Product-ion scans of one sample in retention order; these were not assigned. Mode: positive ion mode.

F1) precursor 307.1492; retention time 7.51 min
289.143;100
271.132;18
175.039;14
187.039;4
191.033;3
261.149;3
201.054;3
290.150;2

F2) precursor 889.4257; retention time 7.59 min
456.214;100
242.078;76
350.132;10
457.219;8
228.111;3
829.560;3
457.789;3
199.112;3
696.995;3
456.488;2

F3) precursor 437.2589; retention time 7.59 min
419.255;100
265.251;60
155.009;45
339.290;42
420.259;12
109.089;7
234.112;7
195.172;4
205.191;4
265.702;3

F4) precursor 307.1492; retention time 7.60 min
289.143;100
271.133;12
175.038;10
187.038;4
261.147;3
201.054;2

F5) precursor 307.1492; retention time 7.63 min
289.143;100
271.133;18
175.039;12
187.039;3
201.054;3
189.054;2
290.148;2
261.146;2

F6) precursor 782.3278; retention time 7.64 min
440.171;100
782.338;55
458.182;30
764.326;9
307.153;5
441.170;4

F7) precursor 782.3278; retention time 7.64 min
213.102;100
289.143;59
307.153;33
228.076;28
440.171;27
185.108;13
240.077;3
290.148;3

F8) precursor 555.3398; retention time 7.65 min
209.114;100
395.242;80
183.100;38
126.032;26
369.227;24
386.202;20
277.216;20
67.053;17
191.104;17
343.180;14

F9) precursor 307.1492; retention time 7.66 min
289.143;100
271.131;14
175.039;14
187.040;8
189.054;4
261.148;3
290.150;3

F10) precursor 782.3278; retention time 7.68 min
213.102;100
289.144;47
228.076;39
440.172;28
307.153;27
185.106;8
240.076;2

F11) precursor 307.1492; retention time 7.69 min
289.143;100
175.039;21
271.132;12
189.055;7
187.039;4
201.057;2
205.046;2

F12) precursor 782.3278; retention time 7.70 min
440.172;100
782.338;49
458.182;29
307.153;6
764.331;4
441.174;4

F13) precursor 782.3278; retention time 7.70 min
213.102;100
289.143;55
228.076;42
307.153;33
440.171;33
185.107;12
271.133;2
240.078;2

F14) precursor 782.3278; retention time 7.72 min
440.171;100
782.338;42
458.181;25
764.328;6
441.171;3
307.155;3

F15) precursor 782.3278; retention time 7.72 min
213.102;100
289.143;55
228.076;43
440.170;38
307.154;31
185.107;9
240.077;3
214.103;2
290.145;2
229.081;2

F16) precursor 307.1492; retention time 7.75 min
289.144;100
271.132;12
175.040;12
187.040;6
201.053;4
189.055;3
215.070;2
261.148;2

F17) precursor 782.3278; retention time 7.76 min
440.170;100
782.337;43
458.182;25
764.329;7
307.152;5
459.181;4

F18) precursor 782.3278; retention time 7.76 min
213.102;100
289.144;57
228.076;29
307.154;24
440.172;20
185.108;9
308.156;4
290.144;3
422.163;2
193.049;2

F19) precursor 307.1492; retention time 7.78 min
289.143;100
175.039;16
271.131;11
187.037;9
201.053;4

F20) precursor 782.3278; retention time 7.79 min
440.171;100
458.180;34
782.336;33
764.326;7
307.148;6
459.179;6

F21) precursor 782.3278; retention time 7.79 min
213.102;100
289.143;41
440.171;24
307.153;21
228.077;19
185.107;8
193.047;4
441.173;3
240.076;3
57.034;3

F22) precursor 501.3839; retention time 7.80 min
501.391;100
213.053;10
111.040;10
236.150;9
194.126;7
106.071;6
275.142;5
261.181;5
228.070;5
369.175;3

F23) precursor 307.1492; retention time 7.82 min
289.143;100
271.131;12
175.039;11
191.033;4
261.148;3
189.054;3
187.038;2
201.055;2
205.047;2
55.054;2

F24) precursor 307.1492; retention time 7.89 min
289.143;100
175.040;18
271.132;15
187.038;8
290.144;7
189.054;7
261.145;4
244.072;3
191.033;3
201.054;2

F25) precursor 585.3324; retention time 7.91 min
585.341;100
567.328;23
319.153;12
301.145;10
186.220;7
289.144;4
550.318;4
521.239;3
541.359;3
304.936;2

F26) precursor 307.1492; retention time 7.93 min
289.143;100
175.039;16
271.133;12
187.038;4
261.151;4
189.055;4
215.070;2
201.054;2
205.048;2
55.053;2

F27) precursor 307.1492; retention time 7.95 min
289.143;100
175.038;16
271.132;15
187.040;5
201.053;3
191.032;2
55.054;2

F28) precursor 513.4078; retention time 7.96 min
279.232;100
513.412;34
261.221;32
495.401;23
477.393;18
297.240;17
163.150;13
149.134;12
135.077;9
233.222;9

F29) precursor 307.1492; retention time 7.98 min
289.143;100
271.133;14
175.038;14
189.055;4
187.039;4
201.055;4
290.145;3
203.072;3
69.069;2
191.034;2

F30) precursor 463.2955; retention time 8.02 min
463.301;100
111.042;24
127.037;17
377.196;16
199.090;11
243.118;11
186.087;9
337.165;9
112.048;9
375.029;4

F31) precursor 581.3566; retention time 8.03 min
377.225;100
227.124;82
413.251;56
209.112;49
191.105;45
171.116;24
417.173;21
232.143;20
331.067;20
279.124;17

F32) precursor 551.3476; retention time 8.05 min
551.354;100
297.198;11
127.035;11
315.176;7
83.010;7
205.087;6
95.046;6
375.257;5
290.150;5
425.203;4

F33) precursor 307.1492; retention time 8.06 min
289.143;100
271.132;16
175.039;12
189.055;5
261.147;4
203.071;3
201.054;3
187.038;3

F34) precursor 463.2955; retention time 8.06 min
463.302;100
156.076;36
337.161;23
127.037;22
111.042;21
53.000;14
69.071;13
171.066;12
377.185;11
233.979;8

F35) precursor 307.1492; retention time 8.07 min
289.143;100
271.133;16
175.040;10
189.055;7
201.054;3
307.150;3
176.043;2
187.040;2
43.018;2

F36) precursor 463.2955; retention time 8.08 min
463.299;100
111.040;40
377.193;32
73.045;19
128.055;16
59.049;16
156.076;15
213.057;13
151.036;13
445.165;12

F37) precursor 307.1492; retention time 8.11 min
289.143;100
175.040;16
271.132;15
187.037;5
189.055;4
261.148;2

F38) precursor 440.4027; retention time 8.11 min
440.409;100
340.321;46
283.262;13
300.287;10
102.091;5
62.059;5
123.119;4
366.339;3
341.324;3
85.064;2

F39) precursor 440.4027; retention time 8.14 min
440.408;100
340.321;53
283.264;15
62.058;12
300.289;12
384.348;3
240.103;3
276.142;2
44.048;2
128.104;2

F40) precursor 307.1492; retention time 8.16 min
289.144;100
271.133;15
175.039;12
187.038;7
191.036;4
201.056;3
191.072;2

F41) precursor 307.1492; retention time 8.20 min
289.143;100
175.038;15
271.132;12
187.037;6
55.055;2
189.055;2
290.146;2

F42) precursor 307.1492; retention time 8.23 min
289.143;100
175.039;13
271.133;11
187.039;7
189.055;4
290.146;3
201.053;2

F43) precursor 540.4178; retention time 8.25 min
540.424;100
340.320;42
123.116;10
283.262;2
366.335;2
300.287;2
341.324;1
81.070;1
102.090;1

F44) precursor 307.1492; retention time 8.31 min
289.143;100
175.038;12
271.132;11
187.038;6
261.148;4
55.053;2
187.073;2

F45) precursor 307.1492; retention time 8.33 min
289.143;100
271.132;12
175.039;11
187.040;5
189.055;3

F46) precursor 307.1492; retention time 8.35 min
289.143;100
271.133;15
175.040;12
187.038;4
215.069;4
189.055;3
55.054;3
290.146;2
193.049;2

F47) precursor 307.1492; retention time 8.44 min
289.143;100
271.132;19
175.039;16
187.040;6
189.055;5
201.054;4
56.963;2
163.035;2

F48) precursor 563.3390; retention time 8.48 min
563.346;100
545.334;17
433.281;14
111.077;13
319.226;12
190.093;11
169.079;5
295.200;4
489.263;4
207.067;4

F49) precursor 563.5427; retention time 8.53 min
282.280;100
247.242;11
265.253;11
283.280;2
81.070;2
114.090;2

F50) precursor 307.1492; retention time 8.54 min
289.144;100
175.039;17
271.134;16
290.149;5
201.054;5
187.037;4
189.054;4
261.149;3
81.070;2
215.068;2

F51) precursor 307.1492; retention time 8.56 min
289.143;100
271.133;14
175.037;11
187.038;6
201.054;4
189.054;4
57.068;3
69.068;2

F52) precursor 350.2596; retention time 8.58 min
148.098;100
45.032;81
121.099;78
179.114;56
82.980;50
86.977;46
57.068;39
187.038;23
98.975;21
273.111;21

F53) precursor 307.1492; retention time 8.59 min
289.144;100
175.038;14
271.133;12
187.040;6
189.055;5
201.056;3
191.031;2

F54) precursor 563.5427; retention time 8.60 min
282.278;100
247.241;19
265.251;14
125.097;8
226.215;6
97.100;6
135.115;5
170.154;4
121.102;4
167.143;3

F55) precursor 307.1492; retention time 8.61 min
289.143;100
175.039;24
271.132;21
187.038;7
229.088;3
261.148;2

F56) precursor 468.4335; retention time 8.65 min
368.352;100
44.049;94
328.320;47
311.292;40
81.071;26
102.090;20
300.288;18
84.078;11
412.377;11
451.459;9

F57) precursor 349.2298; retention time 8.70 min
349.234;100
235.131;37
249.145;8
195.100;7
331.185;6
209.116;5
303.151;2
234.116;2
303.211;2
275.122;2

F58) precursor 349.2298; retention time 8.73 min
349.234;100
235.131;35
331.189;10
195.100;8
249.146;6
209.115;4
245.148;3
163.111;2
230.157;2
169.100;2

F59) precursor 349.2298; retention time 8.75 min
349.233;100
235.129;40
249.145;16
195.097;14
331.186;11
303.152;4
287.196;4
221.075;3
209.111;3
230.162;3

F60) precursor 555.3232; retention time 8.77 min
509.326;100
397.200;35
381.206;10
271.097;10
270.087;9
491.314;6
269.082;5
510.330;5
379.190;5
385.198;4

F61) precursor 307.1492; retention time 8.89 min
289.143;100
175.039;16
271.132;12
187.037;5
189.055;4
201.054;2

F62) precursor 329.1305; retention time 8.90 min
311.126;100
329.130;39
231.064;25
215.177;12

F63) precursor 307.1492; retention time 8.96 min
289.143;100
175.038;20
271.133;14
187.039;6
290.144;3
57.068;2
123.115;2

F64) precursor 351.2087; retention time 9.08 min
351.213;100
333.203;16
195.099;8
209.115;7
289.215;6
151.072;4
131.084;4
233.118;3
175.036;3
307.225;3

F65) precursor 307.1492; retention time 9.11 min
289.143;100
271.132;13
175.039;11
187.039;6
261.150;4
203.068;3
189.055;3
201.056;2
290.144;2

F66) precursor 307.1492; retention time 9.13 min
289.144;100
271.132;16
175.039;12
189.054;7
105.069;3
261.148;2

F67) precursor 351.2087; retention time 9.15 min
351.213;100
333.132;8
289.214;6
153.051;6
333.202;5
307.158;5
209.116;4
307.219;3
181.044;2

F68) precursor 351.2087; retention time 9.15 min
351.213;100
147.078;20
195.099;19
287.125;17
303.180;16
179.066;14
305.235;11
333.189;11
277.141;11
333.208;10

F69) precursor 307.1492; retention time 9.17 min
289.143;100
271.131;21
175.038;11
187.038;6
189.055;6
290.150;4
201.053;3
95.084;2
143.086;2
289.267;2

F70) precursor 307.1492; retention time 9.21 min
289.142;100
175.039;13
271.133;12
215.071;7
187.037;6
67.052;3
83.083;3
201.058;3
119.083;2
97.102;2

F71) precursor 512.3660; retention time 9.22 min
379.335;100
134.045;26
512.371;21
83.084;17
295.238;12
253.194;12
267.209;10
309.259;9
471.302;8
125.132;7

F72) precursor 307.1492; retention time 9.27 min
289.144;100
271.133;24
175.039;12
201.051;6
189.054;5
187.039;4
97.100;3
163.035;2

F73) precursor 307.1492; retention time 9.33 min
289.143;100
175.038;15
271.132;10
189.054;6
201.053;4
55.054;4
187.039;4
290.144;4
217.087;3
193.050;3

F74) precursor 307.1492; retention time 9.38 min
289.143;100
175.040;17
271.133;17
187.039;10
203.068;6
219.138;3
161.059;3
191.070;2
83.083;2
290.155;2

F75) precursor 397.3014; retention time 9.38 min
69.068;100
285.076;79
225.165;45
285.219;44
119.084;20
253.194;19
78.042;13

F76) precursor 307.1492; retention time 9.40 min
289.143;100
175.040;18
271.132;12
187.040;8
201.056;4
189.056;4
97.101;3
191.033;3
161.060;3
83.086;3

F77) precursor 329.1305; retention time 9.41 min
329.134;100
311.125;64
158.995;13
117.074;9
312.127;4
311.862;2

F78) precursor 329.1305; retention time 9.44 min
311.126;100
255.205;84
118.071;82
122.976;69
327.147;32
117.070;31
75.025;23

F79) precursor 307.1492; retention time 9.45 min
289.143;100
175.039;24
271.132;13
187.039;8
201.054;4
55.053;4
193.047;3
215.070;3
179.031;3
189.055;2

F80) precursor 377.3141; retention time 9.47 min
377.317;100
125.133;11
293.227;10
253.197;9
191.179;7
155.085;6
81.069;6
211.148;6
185.135;4
183.122;4

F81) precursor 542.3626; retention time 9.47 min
102.090;100
60.043;37
409.310;20
101.070;9
285.178;6
125.134;6
395.329;4
212.115;4
325.254;3
365.281;3

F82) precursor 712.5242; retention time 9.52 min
532.470;100
694.524;96
514.458;59
496.450;35
238.213;18
516.472;12
352.282;11
502.460;10
695.522;10
366.300;10

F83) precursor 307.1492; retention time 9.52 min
289.143;100
271.131;13
175.039;12
187.040;5
290.145;5
307.147;5
81.070;4
189.057;3
215.067;3
159.045;3

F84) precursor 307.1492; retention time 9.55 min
289.144;100
271.132;16
175.038;13
272.135;5
219.063;4
187.036;4
290.139;4
97.100;3
191.028;3
93.069;3

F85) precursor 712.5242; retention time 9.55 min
694.523;100
532.470;52
514.459;12
712.533;9
695.527;9
316.023;6
550.471;5
502.467;5
695.841;5
406.199;4

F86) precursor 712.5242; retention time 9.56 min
694.522;100
532.469;60
514.461;39
496.450;29
276.267;17
238.217;14
308.257;10
245.224;9
109.103;9
259.241;9

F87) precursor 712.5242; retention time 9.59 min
532.471;100
694.526;69
514.459;68
262.253;30
252.232;30
496.452;24
695.522;9
280.263;8
95.086;8
498.469;7

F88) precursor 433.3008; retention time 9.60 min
373.158;100
156.078;55
234.116;10

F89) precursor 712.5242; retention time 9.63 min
694.526;100
532.474;29
695.525;13
533.474;10
514.452;6
712.524;6
550.480;5
536.011;4
695.467;3
300.282;3

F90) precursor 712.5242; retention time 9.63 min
532.471;100
694.521;87
514.460;86
262.251;43
252.233;41
516.477;34
496.449;24
484.450;14
468.457;14
383.295;12

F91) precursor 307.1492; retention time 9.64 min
289.143;100
175.039;16
187.038;12
271.131;9
189.055;8
69.068;3
203.067;3
261.146;3

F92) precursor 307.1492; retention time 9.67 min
289.143;100
175.038;15
271.132;11
189.054;5
201.053;3
116.063;2
187.036;2
205.051;2

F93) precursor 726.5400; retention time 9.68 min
546.485;100
708.539;88
528.476;65
510.465;28
276.269;20
252.232;14
259.241;12
366.299;11
530.491;9
709.539;8

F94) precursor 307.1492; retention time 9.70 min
289.142;100
271.132;18
175.037;13
215.068;6
201.053;5
307.147;3
97.915;3
160.052;3
247.137;2
225.129;2

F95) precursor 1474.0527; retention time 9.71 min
1474.072;100
748.533;82
749.524;8
749.195;3
1465.688;3
744.157;3
746.877;2
749.023;2
749.297;2
748.786;2

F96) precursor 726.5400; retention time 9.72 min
708.540;100
546.488;86
528.477;58
510.466;25
276.268;17
366.299;13
252.232;13
259.242;12
530.493;6
709.544;5

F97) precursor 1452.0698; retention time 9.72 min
726.551;100
1452.087;32
708.538;29
727.554;12
546.488;8
564.502;5
709.538;5
547.483;3
727.454;2

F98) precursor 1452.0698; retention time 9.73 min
708.539;100
726.549;78
546.488;15
564.498;14
727.557;7
528.476;4
709.542;4

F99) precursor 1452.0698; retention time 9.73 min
708.540;100
546.487;45
528.476;26
709.544;13
276.267;8
252.233;8
259.241;6
510.466;6
366.296;5
547.490;4

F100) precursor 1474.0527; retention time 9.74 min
1474.075;100
748.533;92
749.535;11
748.664;3

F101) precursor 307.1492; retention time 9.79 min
289.143;100
201.053;12
175.039;11
271.132;7
187.036;4
191.036;3
189.053;3
55.055;3
159.044;2
203.068;2

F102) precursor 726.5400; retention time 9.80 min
708.541;100
528.479;73
546.488;72
510.464;30
276.267;17
252.232;14
366.296;12
530.495;6
529.479;6
456.327;5

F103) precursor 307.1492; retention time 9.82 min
289.143;100
271.133;30
175.039;14
145.060;7
219.062;5
203.143;4
189.050;4
163.039;3
289.350;3
187.039;2

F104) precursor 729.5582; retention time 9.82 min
711.558;100
549.504;18
567.514;12
548.495;6
729.559;6
712.562;4
531.495;3
713.123;2

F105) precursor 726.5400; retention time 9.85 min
546.483;100
528.477;98
708.541;92
510.466;41
276.267;27
252.233;22
709.530;18
259.237;18
530.496;14
107.084;13

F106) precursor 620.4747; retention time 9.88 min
620.481;100
448.337;48
110.073;9
195.116;6
333.236;6
314.140;4
301.215;3
448.461;1

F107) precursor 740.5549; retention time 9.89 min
722.555;100
560.502;99
542.493;47
524.481;25
380.315;14
294.279;13
266.243;12
276.270;10
544.510;9
723.557;7

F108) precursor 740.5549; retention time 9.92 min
560.499;100
722.553;90
542.491;51
524.483;28
380.311;20
266.248;19
259.240;18
276.268;11
245.229;10
496.490;10

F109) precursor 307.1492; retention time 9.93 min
289.144;100
271.133;19
175.037;18
201.054;9
177.053;4
191.036;4
95.084;4
203.141;2
261.147;2

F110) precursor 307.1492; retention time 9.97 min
289.143;100
175.038;15
271.129;10
261.149;5
189.051;4
188.043;4
187.038;3
55.054;3
57.068;2

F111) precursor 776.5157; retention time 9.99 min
730.522;100
463.301;39
370.272;8
506.308;7
731.518;7
85.028;5
318.245;4
108.081;4
730.888;3
259.241;3

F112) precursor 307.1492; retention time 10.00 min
289.143;100
271.132;16
175.040;15
187.039;6
261.148;5
201.055;5
109.101;5
189.052;5
85.063;3
173.061;3

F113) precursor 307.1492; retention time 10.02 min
289.143;100
271.134;14
175.039;10
187.040;8
261.145;3
189.053;3
191.032;3
215.069;3
175.150;3
187.074;3

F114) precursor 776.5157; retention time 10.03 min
730.521;100
463.300;19
731.524;13
480.295;9
586.468;8
731.122;6
136.035;6
496.310;5
506.308;5
771.436;4

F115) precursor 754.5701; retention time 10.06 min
736.570;100
574.517;65
556.507;45
538.496;18
259.242;14
276.268;14
394.330;12
280.261;9
575.516;9
558.526;7

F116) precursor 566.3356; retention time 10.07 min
249.096;100
522.353;58
140.031;36
566.343;32
221.101;15
248.090;13
83.083;11
449.297;11
95.033;11
405.311;10

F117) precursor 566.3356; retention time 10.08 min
95.033;100
249.097;97
140.032;59
131.043;20
69.071;18
122.032;15
206.078;13
133.064;12
234.076;11
253.195;11

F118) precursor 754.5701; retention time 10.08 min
736.572;100
574.519;83
556.508;52
538.499;21
276.268;15
280.262;12
394.332;11
737.576;9
575.520;9
557.510;7

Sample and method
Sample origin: Penicillium atrosanguineum
Mass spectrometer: 6545 Q-TOF LC/MS
Preparation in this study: Fungal culture extracts analysed by LC-MS on an Agilent 6545 Q-TOF.
Study: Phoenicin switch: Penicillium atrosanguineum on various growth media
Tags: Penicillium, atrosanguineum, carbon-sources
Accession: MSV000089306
